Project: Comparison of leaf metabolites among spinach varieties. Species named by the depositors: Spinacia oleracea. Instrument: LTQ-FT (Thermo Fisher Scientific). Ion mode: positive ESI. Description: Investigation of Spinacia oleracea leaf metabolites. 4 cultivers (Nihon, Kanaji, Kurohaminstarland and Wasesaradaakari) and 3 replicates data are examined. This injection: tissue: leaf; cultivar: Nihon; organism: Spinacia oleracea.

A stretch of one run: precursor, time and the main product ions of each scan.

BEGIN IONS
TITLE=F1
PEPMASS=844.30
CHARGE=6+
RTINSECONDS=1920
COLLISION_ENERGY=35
685.41 16
741.82 27
814.41 100
895.25 82
923.28 12
991.51 17
992.17 21
1085.42 76
1086.07 14
1193.13 15
END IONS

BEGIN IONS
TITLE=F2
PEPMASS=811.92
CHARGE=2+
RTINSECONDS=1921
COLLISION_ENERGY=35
666.98 16
680.17 28
680.94 52
723.25 17
736.79 52
737.50 100
788.92 34
794.11 11
1165.59 14
1166.61 22
END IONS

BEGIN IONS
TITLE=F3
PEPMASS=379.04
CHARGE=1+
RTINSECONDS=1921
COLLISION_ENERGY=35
309.97 33
310.94 100
END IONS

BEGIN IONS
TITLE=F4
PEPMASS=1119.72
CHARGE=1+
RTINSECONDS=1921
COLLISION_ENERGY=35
427.22 23
479.44 45
597.29 69
796.42 86
957.59 94
1062.48 100
1087.22 35
1100.66 25
1101.29 25
END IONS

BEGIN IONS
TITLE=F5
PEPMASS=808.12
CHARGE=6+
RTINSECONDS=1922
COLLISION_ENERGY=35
685.33 14
741.93 25
759.96 69
840.63 25
847.53 18
900.04 21
903.58 21
919.13 33
1012.91 100
1120.62 18
END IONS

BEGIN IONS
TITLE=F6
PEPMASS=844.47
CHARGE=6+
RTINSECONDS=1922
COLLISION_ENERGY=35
685.52 23
741.73 42
742.48 26
814.31 69
877.72 25
895.28 100
903.64 16
972.63 23
991.78 45
1085.65 92
END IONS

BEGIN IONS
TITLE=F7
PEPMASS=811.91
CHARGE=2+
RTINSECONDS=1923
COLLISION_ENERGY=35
666.59 19
680.36 41
681.03 51
723.41 16
736.64 48
737.32 100
737.95 28
788.93 37
1165.53 16
1166.50 20
END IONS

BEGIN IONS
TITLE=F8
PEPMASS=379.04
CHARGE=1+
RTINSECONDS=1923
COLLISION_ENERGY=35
310.00 32
310.95 100
END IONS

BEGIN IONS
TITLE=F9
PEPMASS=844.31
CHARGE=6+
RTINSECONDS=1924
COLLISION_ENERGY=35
676.45 17
685.48 34
741.74 42
814.38 72
895.22 100
923.46 19
972.96 23
991.66 56
1085.52 92
1193.18 25
END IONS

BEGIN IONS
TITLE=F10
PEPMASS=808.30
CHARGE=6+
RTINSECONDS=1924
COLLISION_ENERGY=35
685.42 18
741.98 29
759.96 75
846.78 15
847.49 20
903.69 24
918.91 30
919.64 16
1013.00 100
1120.40 15
END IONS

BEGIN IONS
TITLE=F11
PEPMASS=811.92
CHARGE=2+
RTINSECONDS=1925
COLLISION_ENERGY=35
666.97 13
680.61 47
681.39 9
723.62 14
736.69 33
737.43 100
788.99 21
794.11 13
1165.49 10
1166.50 12
END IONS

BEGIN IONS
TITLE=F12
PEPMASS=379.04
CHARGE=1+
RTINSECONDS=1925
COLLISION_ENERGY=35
309.99 34
310.96 100
END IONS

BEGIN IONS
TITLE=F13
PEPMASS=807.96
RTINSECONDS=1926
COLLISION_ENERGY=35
602.47 11
628.83 12
676.36 11
685.23 28
696.41 16
733.14 14
741.75 27
742.51 16
759.83 100
767.29 25
END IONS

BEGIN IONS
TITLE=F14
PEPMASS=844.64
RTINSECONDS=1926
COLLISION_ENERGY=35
527.23 7
619.84 8
685.50 35
696.40 7
715.19 10
733.04 19
741.79 40
742.46 33
791.09 9
814.51 100
END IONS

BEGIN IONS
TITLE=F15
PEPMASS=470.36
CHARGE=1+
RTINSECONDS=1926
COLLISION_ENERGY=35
251.80 59
302.58 58
305.33 46
329.07 44
330.65 100
380.33 71
412.33 49
425.55 50
429.25 68
452.13 61
END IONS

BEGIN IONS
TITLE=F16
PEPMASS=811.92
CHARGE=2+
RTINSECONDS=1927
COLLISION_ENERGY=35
666.96 9
680.54 66
681.39 15
723.65 10
736.68 33
737.42 100
788.83 24
1165.74 12
1166.55 12
1223.60 9
END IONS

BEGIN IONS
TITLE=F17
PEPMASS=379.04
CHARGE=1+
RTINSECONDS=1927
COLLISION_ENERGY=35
309.98 31
310.95 100
END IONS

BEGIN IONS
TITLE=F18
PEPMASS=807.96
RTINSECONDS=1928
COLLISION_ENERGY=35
602.72 18
620.25 9
628.83 11
685.28 21
732.93 12
742.05 68
759.81 100
760.73 10
767.30 13
790.71 9
END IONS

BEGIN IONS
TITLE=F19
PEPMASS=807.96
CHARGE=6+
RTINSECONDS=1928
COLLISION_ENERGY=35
742.06 32
760.24 81
840.93 28
847.09 22
900.19 18
903.49 21
919.35 48
1012.43 14
1013.16 100
1120.51 13
END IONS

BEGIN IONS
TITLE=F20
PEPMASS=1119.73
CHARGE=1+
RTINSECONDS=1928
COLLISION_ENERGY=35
645.53 18
673.15 13
777.14 80
877.82 39
979.99 100
1012.38 19
END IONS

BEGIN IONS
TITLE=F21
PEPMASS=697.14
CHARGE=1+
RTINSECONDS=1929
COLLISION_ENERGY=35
260.13 8
299.06 3
330.08 14
335.01 2
345.11 100
353.08 15
END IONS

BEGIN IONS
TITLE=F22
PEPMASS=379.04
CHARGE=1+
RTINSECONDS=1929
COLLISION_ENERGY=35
309.97 33
310.92 100
END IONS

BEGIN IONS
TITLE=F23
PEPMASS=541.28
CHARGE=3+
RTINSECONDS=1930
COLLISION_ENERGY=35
491.37 11
497.87 4
509.69 9
525.17 2
525.87 4
626.39 2
680.00 5
736.53 100
END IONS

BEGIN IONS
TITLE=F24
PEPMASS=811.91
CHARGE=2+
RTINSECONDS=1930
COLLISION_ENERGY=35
666.11 10
666.94 11
680.62 61
681.32 11
723.42 13
736.65 34
737.42 100
788.90 25
1165.47 13
1166.57 15
END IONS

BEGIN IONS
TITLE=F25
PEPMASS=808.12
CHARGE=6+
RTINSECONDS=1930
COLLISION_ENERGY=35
742.02 37
759.99 100
840.81 31
846.74 19
847.49 18
903.69 25
919.13 51
1012.75 82
1013.38 49
1120.54 21
END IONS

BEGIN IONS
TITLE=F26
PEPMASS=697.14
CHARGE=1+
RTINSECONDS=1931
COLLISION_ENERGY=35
260.04 8
299.17 2
330.16 15
335.01 2
345.07 100
353.09 15
END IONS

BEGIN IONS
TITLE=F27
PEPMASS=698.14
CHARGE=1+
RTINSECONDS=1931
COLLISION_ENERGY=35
260.09 11
261.20 7
330.06 15
331.12 12
335.04 3
336.14 2
345.09 95
346.07 100
353.04 15
354.07 14
END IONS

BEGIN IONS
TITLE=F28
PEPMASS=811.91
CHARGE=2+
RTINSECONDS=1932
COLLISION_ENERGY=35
666.98 12
680.16 24
680.92 50
723.41 18
736.80 60
737.49 100
788.92 26
794.37 8
1165.50 12
1166.48 17
END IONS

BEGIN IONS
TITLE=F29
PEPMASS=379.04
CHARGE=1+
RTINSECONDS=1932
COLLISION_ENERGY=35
310.02 31
310.96 100
END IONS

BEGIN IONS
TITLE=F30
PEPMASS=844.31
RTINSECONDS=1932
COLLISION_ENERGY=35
628.94 10
634.85 10
676.35 9
685.44 25
715.18 7
733.02 13
733.77 10
741.98 100
790.74 12
814.35 98
END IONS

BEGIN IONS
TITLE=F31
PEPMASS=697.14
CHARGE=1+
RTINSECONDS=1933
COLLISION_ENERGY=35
260.20 8
330.13 14
335.10 2
345.07 100
353.08 16
END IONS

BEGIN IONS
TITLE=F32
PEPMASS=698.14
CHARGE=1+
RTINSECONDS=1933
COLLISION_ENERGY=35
260.07 12
261.07 6
300.10 2
330.02 15
331.09 16
345.08 96
346.08 100
353.01 13
354.12 12
END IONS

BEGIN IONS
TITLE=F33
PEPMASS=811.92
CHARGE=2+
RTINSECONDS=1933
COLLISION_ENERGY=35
666.23 15
667.00 16
680.17 35
680.87 57
723.30 15
736.91 70
737.59 100
788.72 23
794.44 15
1166.55 20
END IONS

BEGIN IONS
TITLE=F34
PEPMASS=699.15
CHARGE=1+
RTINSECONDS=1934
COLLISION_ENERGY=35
260.08 12
330.05 14
331.10 15
332.11 12
345.12 95
346.14 100
347.13 89
353.04 14
354.06 15
355.09 15
END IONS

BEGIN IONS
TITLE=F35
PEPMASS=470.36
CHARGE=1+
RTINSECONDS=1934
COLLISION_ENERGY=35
291.15 33
331.27 34
341.75 32
376.89 24
380.35 24
388.67 28
423.87 28
425.00 35
452.25 100
453.23 47
END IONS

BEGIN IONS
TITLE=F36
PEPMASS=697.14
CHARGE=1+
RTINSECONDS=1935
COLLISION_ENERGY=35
260.08 8
299.15 2
330.08 14
335.07 2
345.10 100
353.12 16
END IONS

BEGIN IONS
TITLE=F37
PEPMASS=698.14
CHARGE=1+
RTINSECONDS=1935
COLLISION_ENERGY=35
260.06 11
261.18 8
299.10 3
330.08 14
331.08 13
335.06 3
345.11 91
346.08 100
353.01 13
354.15 13
END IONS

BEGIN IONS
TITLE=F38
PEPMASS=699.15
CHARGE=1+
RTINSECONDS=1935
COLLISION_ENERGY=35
260.07 13
330.00 18
331.09 16
332.09 12
345.11 95
346.14 100
347.14 97
353.01 13
353.99 14
355.09 14
END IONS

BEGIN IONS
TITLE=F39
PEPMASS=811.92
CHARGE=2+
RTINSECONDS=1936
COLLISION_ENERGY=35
666.49 14
680.26 23
680.97 30
723.17 14
728.42 7
737.15 100
737.95 18
788.87 17
793.97 9
1166.56 15
END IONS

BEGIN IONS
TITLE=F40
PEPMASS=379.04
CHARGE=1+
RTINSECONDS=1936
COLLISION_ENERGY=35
310.06 41
310.95 100
END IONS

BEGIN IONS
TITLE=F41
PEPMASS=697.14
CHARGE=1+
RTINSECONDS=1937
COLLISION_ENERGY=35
260.11 9
299.04 2
330.06 14
334.98 3
345.03 100
353.07 14
END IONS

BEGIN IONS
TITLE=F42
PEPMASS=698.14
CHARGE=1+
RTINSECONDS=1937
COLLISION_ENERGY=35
260.11 10
261.08 9
300.18 2
330.15 16
331.13 13
336.06 2
345.05 100
346.05 98
352.98 15
354.01 12
END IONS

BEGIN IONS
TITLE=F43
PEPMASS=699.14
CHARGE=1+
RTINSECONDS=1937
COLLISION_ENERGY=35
261.15 10
329.98 14
331.09 13
332.05 12
345.12 100
346.15 98
347.11 94
353.09 14
354.06 13
355.13 14
END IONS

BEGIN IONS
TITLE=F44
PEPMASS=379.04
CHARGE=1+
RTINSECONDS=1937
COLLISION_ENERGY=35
310.01 29
310.97 100
END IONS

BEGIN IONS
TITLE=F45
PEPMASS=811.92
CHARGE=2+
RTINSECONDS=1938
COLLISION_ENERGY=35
680.21 39
680.95 40
723.18 19
736.68 40
737.32 100
737.93 25
788.91 28
794.00 18
1165.65 15
1166.53 18
END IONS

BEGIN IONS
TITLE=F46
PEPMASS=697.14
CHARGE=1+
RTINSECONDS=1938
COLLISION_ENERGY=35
260.06 9
330.16 14
334.99 3
345.09 100
353.02 14
END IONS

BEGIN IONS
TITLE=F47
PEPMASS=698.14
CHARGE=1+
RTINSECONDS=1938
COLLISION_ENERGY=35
260.13 8
261.20 8
300.20 2
330.07 15
331.12 15
336.07 3
345.07 98
346.18 100
353.03 16
353.99 12
END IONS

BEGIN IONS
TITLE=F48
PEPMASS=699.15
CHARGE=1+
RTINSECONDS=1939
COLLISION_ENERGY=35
260.08 12
330.07 18
331.03 13
332.16 11
345.08 100
346.08 89
347.19 91
353.01 17
354.06 17
355.11 14
END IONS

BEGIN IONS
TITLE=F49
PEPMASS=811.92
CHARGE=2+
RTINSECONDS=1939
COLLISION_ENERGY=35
666.85 15
680.13 21
680.96 55
723.21 15
736.78 55
737.50 100
788.81 23
794.38 9
1165.49 13
1166.51 19
END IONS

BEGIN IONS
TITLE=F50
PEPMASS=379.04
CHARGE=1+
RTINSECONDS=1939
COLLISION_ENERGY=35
310.13 44
311.02 100
END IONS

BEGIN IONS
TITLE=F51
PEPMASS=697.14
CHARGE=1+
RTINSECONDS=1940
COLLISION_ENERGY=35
260.17 10
299.14 2
330.04 13
334.92 2
345.06 100
353.02 15
END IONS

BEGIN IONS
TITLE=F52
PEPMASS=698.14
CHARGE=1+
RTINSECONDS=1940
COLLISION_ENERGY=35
260.13 11
261.16 7
300.16 3
330.08 15
331.16 15
334.90 3
345.08 100
346.08 97
353.08 20
354.05 15
END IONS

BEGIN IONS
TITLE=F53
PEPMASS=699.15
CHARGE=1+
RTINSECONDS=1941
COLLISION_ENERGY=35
260.06 12
330.06 13
331.08 13
332.05 12
345.15 100
346.14 98
347.20 95
352.95 13
354.05 12
355.05 14
END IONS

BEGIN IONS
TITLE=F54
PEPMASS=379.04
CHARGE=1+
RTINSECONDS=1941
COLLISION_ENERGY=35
310.00 31
310.98 100
END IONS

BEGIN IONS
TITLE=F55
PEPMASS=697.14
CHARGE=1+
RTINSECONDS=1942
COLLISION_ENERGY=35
260.06 9
299.08 2
330.06 13
335.00 2
345.09 100
353.02 12
END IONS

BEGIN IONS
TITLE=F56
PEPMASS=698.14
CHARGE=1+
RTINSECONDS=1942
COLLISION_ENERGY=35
260.13 9
261.19 6
330.04 15
331.08 11
345.09 96
346.12 100
353.03 13
354.04 13
END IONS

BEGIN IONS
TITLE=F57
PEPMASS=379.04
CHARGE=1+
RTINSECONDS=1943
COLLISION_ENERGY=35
310.13 41
311.03 100
END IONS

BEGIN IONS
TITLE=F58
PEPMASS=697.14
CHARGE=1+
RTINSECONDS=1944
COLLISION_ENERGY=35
260.23 8
330.02 16
335.03 3
345.08 100
353.02 16
END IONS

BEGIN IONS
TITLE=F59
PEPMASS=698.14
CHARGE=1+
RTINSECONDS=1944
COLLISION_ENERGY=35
260.07 11
261.10 6
299.05 2
330.07 14
331.11 13
345.14 100
346.11 100
353.05 15
354.11 12
END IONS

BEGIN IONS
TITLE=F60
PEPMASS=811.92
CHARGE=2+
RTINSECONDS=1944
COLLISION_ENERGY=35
666.96 8
680.18 24
681.00 41
723.13 13
737.12 100
737.92 16
788.82 20
794.48 8
1165.61 9
1166.55 10
END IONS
